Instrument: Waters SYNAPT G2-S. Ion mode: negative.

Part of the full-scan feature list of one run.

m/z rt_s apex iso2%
753.329 836 4.4e2 -
683.379 836 4.4e2 -
973.331 836 4.3e2 -
229.003 836 3.9e2 -
837.304 836 3.7e2 -
501.278 836 3.6e2 -
733.307 839 5.7e2 -
685.358 839 4.7e2 -
767.333 839 3.8e2 -
585.143 839 3.6e2 -
1063.261 844 4.9e2 -
842.254 844 4.3e2 -
755.276 844 2.9e2 -
367.224 847 5.0e2 -
629.328 847 4.9e2 -
195.068 847 4.4e2 -
973.347 847 4.1e2 -
716.338 847 4.0e2 -
719.307 847 3.7e2 -
669.216 847 3.2e2 -
397.188 847 3.1e2 -
842.312 847 2.9e2 -
704.342 850 5.2e2 -
453.230 850 5.0e2 -
598.288 850 4.8e2 -
683.176 850 4.6e2 -
565.314 850 4.4e2 -
639.250 850 4.0e2 -
736.212 850 3.6e2 -
381.234 850 3.6e2 -
792.350 850 3.6e2 -
718.314 850 3.1e2 -
941.298 853 6.0e2 -
384.052 853 5.6e2 -
706.292 853 5.5e2 -
491.179 853 5.1e2 -
397.224 853 5.0e2 -
381.106 853 4.8e2 -
734.358 853 4.7e2 -
837.354 853 4.6e2 -
